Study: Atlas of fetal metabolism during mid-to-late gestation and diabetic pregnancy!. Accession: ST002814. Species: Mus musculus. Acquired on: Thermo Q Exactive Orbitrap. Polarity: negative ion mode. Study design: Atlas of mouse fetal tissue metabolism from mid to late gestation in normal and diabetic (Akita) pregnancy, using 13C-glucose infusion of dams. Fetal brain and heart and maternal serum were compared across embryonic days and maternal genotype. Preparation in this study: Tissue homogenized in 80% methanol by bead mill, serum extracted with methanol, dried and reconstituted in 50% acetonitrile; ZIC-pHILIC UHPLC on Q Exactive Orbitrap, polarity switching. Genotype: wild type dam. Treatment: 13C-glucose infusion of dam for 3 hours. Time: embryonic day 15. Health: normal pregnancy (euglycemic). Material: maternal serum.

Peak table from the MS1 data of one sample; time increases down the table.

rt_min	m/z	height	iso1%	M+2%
5.03	203.050	7.2e4	-	-
5.03	351.062	7.2e4	-	-
5.03	336.078	7.1e4	-	-
5.03	154.049	6.9e4	-	-
5.03	116.049	6.5e4	-	-
5.03	284.061	6.2e4	-	-
5.03	203.091	5.7e4	-	-
5.03	225.079	5.3e4	-	-
5.03	203.089	4.1e4	-	-
5.03	230.102	3.9e4	-	-
5.03	204.079	3.6e4	-	-
5.03	137.023	2.9e4	-	-
5.03	253.030	2.7e4	-	-
5.03	166.030	2.6e4	-	-
5.08	126.903	3.6e5	-	-
5.08	254.014	3.0e5	-	-
5.08	298.955	2.4e5	-	-
5.08	182.935	1.4e5	-	-
5.08	223.072	1.3e5	-	-
5.08	224.075	1.2e5	-	-
5.08	227.086	1.1e5	-	-
5.08	313.070	8.3e4	-	-
5.08	125.989	6.4e4	-	-
5.08	236.004	5.7e4	-	-
5.08	184.933	5.0e4	-	-
5.08	185.026	4.3e4	-	-
5.08	121.049	4.2e4	-	-
5.08	315.038	3.4e4	-	-
5.08	146.972	3.2e4	-	-
5.08	94.969	3.2e4	-	-
5.08	264.087	2.7e4	-	-
5.08	260.132	2.0e4	-	-
5.14	199.112	3.1e5	-	-
5.14	425.108	1.8e5	-	-
5.14	182.987	1.4e5	-	-
5.14	284.014	9.0e4	-	-
5.14	346.080	7.7e4	-	-
5.14	125.004	6.7e4	-	-
5.14	316.115	5.6e4	-	-
5.14	203.111	4.5e4	-	-
5.14	447.089	2.9e4	-	-
5.14	139.005	2.4e4	-	-
5.14	406.089	2.3e4	-	-
5.19	347.017	1.4e5	-	-
5.19	187.060	1.4e5	-	-
5.19	387.116	1.3e5	23	-
5.19	389.084	1.3e5	-	-
5.19	199.054	1.2e5	-	-
5.19	344.074	1.1e5	-	-
5.19	199.015	1.0e5	-	-
5.19	421.110	1.0e5	-	-
5.19	96.976	9.4e4	-	-
5.19	157.060	7.8e4	-	-
5.19	226.055	6.6e4	-	-
5.19	124.952	6.6e4	-	-
5.19	389.047	6.3e4	-	-
5.19	390.078	6.2e4	-	-
5.19	125.006	6.1e4	-	-
5.19	137.034	6.0e4	-	-
5.19	199.058	5.7e4	-	-
5.19	293.113	5.4e4	-	-
5.19	308.076	5.2e4	-	-
5.19	422.113	5.0e4	-	-
5.19	99.007	4.0e4	-	-
5.19	416.142	3.9e4	-	-
5.19	422.142	3.8e4	-	-
5.19	224.037	3.7e4	-	-
5.19	377.084	3.6e4	-	-
5.19	437.167	3.6e4	-	-
5.19	346.089	3.3e4	-	-
5.19	190.034	3.2e4	-	-
5.19	199.096	3.1e4	-	-
5.19	376.066	2.9e4	-	-
5.19	167.033	2.8e4	-	-
5.19	337.079	2.8e4	-	-
5.19	220.146	2.3e4	-	-
5.19	200.002	2.0e4	-	-
5.24	407.067	3.8e5	11	-
5.24	80.973	1.5e5	-	-
5.24	225.033	1.3e5	-	-
5.24	259.129	1.3e5	-	-
5.24	406.070	1.1e5	-	-
5.24	398.868	6.8e4	-	-
5.24	78.957	6.8e4	-	-
5.24	437.036	6.5e4	-	-
5.24	163.037	5.7e4	-	-
5.24	163.004	5.6e4	-	-
5.24	516.159	4.7e4	-	-
5.24	629.093	4.6e4	-	-
5.24	202.118	4.2e4	-	-
5.24	403.110	3.9e4	-	-
5.24	511.040	3.9e4	-	-
5.24	190.071	3.9e4	-	-
5.24	607.111	3.7e4	-	-
5.24	110.034	3.6e4	-	-
5.24	547.061	3.4e4	-	-
5.24	403.012	3.3e4	-	-
5.24	602.196	3.0e4	-	-
5.24	603.013	2.7e4	-	-
5.24	94.991	2.5e4	-	-
5.24	127.038	2.5e4	-	-
5.24	355.054	2.4e4	-	-
5.24	277.014	2.4e4	-	-
5.24	158.044	2.3e4	-	-
5.24	367.149	2.2e4	-	-
5.24	387.105	1.9e4	-	-
5.29	242.077	4.4e5	10	-
5.29	363.105	4.2e5	12	-
5.29	75.007	3.4e5	-	-
5.29	303.010	3.2e5	-	-
5.29	199.027	3.1e5	-	-
5.29	317.017	2.6e5	11	-
5.29	199.046	2.4e5	-	-
5.29	621.107	2.4e5	13	-
5.29	183.030	1.1e5	-	-
5.29	371.090	1.0e5	-	-
5.29	477.058	9.6e4	-	-
5.29	503.054	9.4e4	-	-
5.29	610.168	8.3e4	-	-
5.29	302.014	8.1e4	-	-
5.29	199.072	7.9e4	-	-
5.29	441.081	7.2e4	-	-
5.29	429.048	6.6e4	-	-
5.29	643.089	6.5e4	-	-
5.29	131.022	4.9e4	-	-
5.29	206.065	3.4e4	-	-
5.29	613.151	3.4e4	-	-
5.29	425.077	3.1e4	-	-
5.29	249.148	3.0e4	-	-
5.29	442.121	2.7e4	-	-
5.29	186.112	2.6e4	-	-
5.34	410.124	4.0e5	15	-
5.34	632.170	2.4e5	45	-
5.34	420.126	1.5e5	22	-
5.34	146.081	1.3e5	-	-
5.34	363.073	1.1e5	-	-
5.34	443.045	9.1e4	-	-
5.34	265.008	8.9e4	-	-
5.34	191.009	7.7e4	-	-
5.34	385.087	5.3e4	-	-
5.34	569.162	4.7e4	-	-
5.34	632.149	4.4e4	-	-
5.34	297.013	4.4e4	-	-
5.34	184.951	3.8e4	-	-
5.34	327.128	3.6e4	-	-
5.34	163.053	3.5e4	-	-
5.34	381.988	2.9e4	-	-
5.34	374.147	2.9e4	-	-
5.34	121.064	1.9e4	-	-
5.34	247.042	1.7e4	-	-
5.39	85.028	2.3e5	-	-
5.39	199.008	2.1e5	-	-
5.39	399.049	1.2e5	-	-
5.39	190.991	1.0e5	-	-
5.39	373.100	9.5e4	-	-
5.39	185.041	6.6e4	-	-
5.39	391.031	6.6e4	-	-
5.39	236.992	5.0e4	-	-
5.39	163.038	4.5e4	-	-
5.39	398.052	4.4e4	-	-
5.39	182.930	4.1e4	-	-
5.39	116.065	4.0e4	-	-
5.39	129.013	3.6e4	-	-
5.39	261.005	3.0e4	-	-
5.39	110.023	1.9e4	-	-
5.44	173.055	3.9e5	13	-
5.44	199.068	3.7e5	-	-
5.44	171.065	2.9e5	11	-
5.44	194.029	1.5e5	19	-
5.44	369.059	1.3e5	-	-
5.44	99.007	1.2e5	-	-
5.44	197.038	5.8e4	-	-
5.44	451.091	4.7e4	-	-
5.44	413.045	4.7e4	-	-
5.44	155.045	3.6e4	-	-
5.44	134.034	3.3e4	-	-
5.44	116.054	2.5e4	-	-
5.44	197.080	2.3e4	-	-
5.44	217.015	2.1e4	-	-
5.44	305.000	1.9e4	-	-
5.44	113.034	1.8e4	-	-
5.49	277.024	2.1e5	-	-
5.49	182.897	1.5e5	-	-
5.49	293.996	1.3e5	-	-
5.49	191.047	1.1e5	-	-
5.49	182.971	1.0e5	-	-
5.49	435.087	9.4e4	-	-
5.49	190.987	7.7e4	-	-
5.49	191.027	6.8e4	-	-
5.49	371.973	6.0e4	-	-
5.49	465.087	5.6e4	-	-
5.49	129.002	4.9e4	-	-
5.49	128.979	4.5e4	-	-
5.49	381.080	3.8e4	-	-
5.49	94.954	3.6e4	-	-
5.49	152.022	3.4e4	-	-
5.49	127.075	3.3e4	-	-
5.49	129.023	3.1e4	-	-
5.49	345.011	2.6e4	-	-
5.49	514.097	2.6e4	-	-
5.49	324.992	2.5e4	-	-
5.49	83.012	2.4e4	-	-
5.49	280.139	2.1e4	-	-
5.49	148.032	2.1e4	-	-
5.49	379.066	2.0e4	-	-
5.49	210.079	2.0e4	-	-
5.49	378.062	1.5e4	-	-
5.54	152.994	2.8e5	-	-
5.54	372.969	2.7e5	15	7
5.54	199.047	1.6e5	-	-
5.54	128.070	1.5e5	-	-
5.54	380.987	1.3e5	-	-
5.54	183.029	1.3e5	-	-
5.54	343.052	1.2e5	-	-
5.54	116.057	8.6e4	-	-
5.54	187.096	8.1e4	-	-
5.54	191.090	7.8e4	-	-
5.54	116.104	7.0e4	-	-
5.54	214.020	6.7e4	-	-
5.54	265.043	6.1e4	-	-
5.54	450.978	6.1e4	-	-
5.54	388.080	5.8e4	-	-
5.54	373.052	5.2e4	-	-
5.54	111.007	4.8e4	-	-
5.54	181.035	3.3e4	-	-
5.54	113.059	2.7e4	-	-
5.54	432.105	2.6e4	-	-
5.54	114.956	2.6e4	-	-
5.54	395.094	2.2e4	-	-
5.54	454.148	2.0e4	-	-
5.54	390.980	1.9e4	-	-
5.59	198.959	1.1e5	-	-
5.59	122.974	7.7e4	-	-
5.59	191.087	7.3e4	-	-
5.59	433.121	6.8e4	-	-
5.59	116.103	6.6e4	-	-
5.59	261.011	6.2e4	-	-
5.59	379.991	3.8e4	-	-
5.59	233.077	3.8e4	-	-
5.59	213.000	3.2e4	-	-
5.59	364.983	2.7e4	-	-
5.59	326.982	2.6e4	-	-
5.59	143.045	2.2e4	-	-
5.59	362.112	2.2e4	-	-
5.59	125.034	2.1e4	-	-
5.59	458.964	2.1e4	-	-
5.59	570.165	2.0e4	-	-
5.59	157.024	1.8e4	-	-
5.59	166.956	1.7e4	-	-
5.65	165.075	9.5e4	-	-
5.65	171.076	5.7e4	-	-
5.65	379.099	3.9e4	-	-
5.65	253.092	3.5e4	-	-
5.65	192.087	3.3e4	-	-
5.65	223.027	3.3e4	-	-
5.65	151.045	2.4e4	-	-
5.65	229.070	2.4e4	-	-
5.65	286.990	2.2e4	-	-
5.65	197.956	2.1e4	-	-
5.65	129.000	1.8e4	-	-
5.70	168.076	2.4e5	-	-
5.70	115.002	9.0e4	-	-
5.70	116.037	3.0e4	-	-
5.70	298.912	2.9e4	-	-
5.70	154.946	2.3e4	-	-
5.70	237.043	2.1e4	-	-
5.70	308.056	2.0e4	-	-
5.70	209.089	1.9e4	-	-
5.70	377.140	1.9e4	-	-
5.75	105.018	2.5e5	8	-
5.75	180.058	5.6e4	-	-
5.75	276.930	4.9e4	-	-
5.75	217.107	4.1e4	-	-
5.75	377.084	3.7e4	-	-
5.75	302.054	2.9e4	-	-
5.75	108.028	2.6e4	-	-
5.75	634.176	2.4e4	-	-
5.75	257.924	1.8e4	-	-
5.75	220.146	1.8e4	-	-
5.75	134.971	1.7e4	-	-
5.81	187.107	2.7e5	9	-
5.81	249.006	1.6e5	-	-
5.81	353.072	1.1e5	-	-
5.81	304.010	3.9e4	-	-
5.81	140.985	3.5e4	-	-
5.81	184.952	3.4e4	-	-
5.81	966.120	2.4e4	-	-
5.81	139.005	2.3e4	-	-
5.81	305.061	1.9e4	-	-
5.81	166.060	1.4e4	-	-
5.86	177.039	2.6e5	16	9
5.86	153.026	1.4e5	-	-
5.86	331.090	1.2e5	-	-
5.86	402.092	1.2e5	-	-
5.86	342.133	1.1e5	-	-
5.86	198.963	9.6e4	-	-
5.86	336.897	5.4e4	-	-
5.86	182.996	4.5e4	-	-
5.86	160.006	4.4e4	-	-
5.86	281.013	3.3e4	-	-
5.86	94.991	3.1e4	-	-
5.86	114.022	3.0e4	-	-
5.86	320.088	2.9e4	-	-
5.86	128.979	2.5e4	-	-
5.86	116.016	2.3e4	-	-
5.86	358.990	2.3e4	-	-
5.86	344.134	2.1e4	-	-
5.86	295.113	2.1e4	-	-
5.86	114.087	2.1e4	-	-
5.86	406.901	2.0e4	-	-
5.86	300.025	2.0e4	-	-
5.86	94.982	1.9e4	-	-
5.86	269.248	1.7e4	-	-
5.91	151.060	3.5e5	15	8
5.91	391.153	3.2e5	19	-
5.91	383.121	2.9e5	18	-
5.91	324.071	2.4e5	28	15
5.91	312.119	1.6e5	-	-
5.91	334.101	1.6e5	13	-
5.91	305.010	1.3e5	-	-
5.91	285.081	8.1e4	-	-
5.91	242.040	6.3e4	-	-
5.91	199.108	5.8e4	-	-
5.91	184.893	5.0e4	-	-
5.91	399.094	4.5e4	-	-
5.91	182.980	4.2e4	-	-
5.91	218.021	4.1e4	-	-
5.91	178.016	4.0e4	-	-
5.91	405.103	4.0e4	-	-
5.91	594.208	4.0e4	-	-
5.91	212.022	3.8e4	-	-
5.91	235.952	3.7e4	-	-
5.91	182.946	3.4e4	-	-
5.91	356.082	3.4e4	-	-
5.91	333.011	2.9e4	-	-
5.91	180.129	2.8e4	-	-
5.91	870.209	2.5e4	-	-
5.91	545.187	2.3e4	-	-
5.91	194.041	2.2e4	-	-
5.91	255.034	2.1e4	-	-
5.91	247.081	1.7e4	-	-
5.91	174.076	1.6e4	-	-
5.91	232.923	1.6e4	-	-
5.97	202.047	3.4e5	-	-
5.97	300.038	1.7e5	-	-
5.97	263.099	1.4e5	-	-
5.97	354.030	1.2e5	-	-
5.97	114.018	7.1e4	-	-
5.97	869.809	5.0e4	-	-
5.97	413.134	4.4e4	-	-
5.97	141.065	2.9e4	-	-
5.97	327.081	2.4e4	-	-
5.97	369.176	1.8e4	-	-
5.97	171.040	1.7e4	-	-
5.97	201.087	1.6e4	-	-
5.97	330.091	1.6e4	-	-
6.02	229.047	1.6e5	-	-
6.02	277.085	1.1e5	19	-
6.02	252.108	1.0e5	-	-
6.02	220.081	8.5e4	-	-
6.02	180.039	4.1e4	-	-
6.02	215.091	3.9e4	-	-
6.02	869.609	3.8e4	67	-
6.02	360.141	3.4e4	-	-
6.02	316.979	3.1e4	-	-
6.02	217.081	3.0e4	-	-
6.02	544.225	2.7e4	-	-
6.02	144.065	2.4e4	-	-
6.02	173.956	2.0e4	-	-
6.02	162.039	1.9e4	-	-
6.02	88.030	1.8e4	-	-
6.07	283.067	2.6e5	11	-
6.07	341.170	2.0e5	18	-
6.07	132.029	1.5e5	-	-
6.07	182.956	1.1e5	-	-
6.07	339.191	9.7e4	-	-
6.07	292.150	6.9e4	-	-
6.07	159.076	6.0e4	-	-
6.07	363.152	5.4e4	-	-
6.07	255.059	3.9e4	-	-
6.07	94.969	3.4e4	-	-
6.07	120.065	3.0e4	-	-
6.07	209.065	2.2e4	-	-
6.07	552.257	2.1e4	-	-
6.07	869.507	2.1e4	-	-
6.07	127.050	1.6e4	-	-
6.12	136.032	3.9e5	-	-
6.12	220.118	2.6e5	8	-
6.12	139.042	1.9e5	-	-
6.12	158.117	1.6e5	-	-
6.12	138.038	1.6e5	-	-
6.12	172.956	1.6e5	-	-
6.12	99.044	1.3e5	-	-
6.12	115.002	8.6e4	-	-
6.12	137.035	8.5e4	-	-
6.12	966.789	7.7e4	-	-
6.12	205.070	7.4e4	-	-
6.12	346.160	5.1e4	-	-
6.12	869.909	4.3e4	-	-
6.12	966.232	4.1e4	267	-
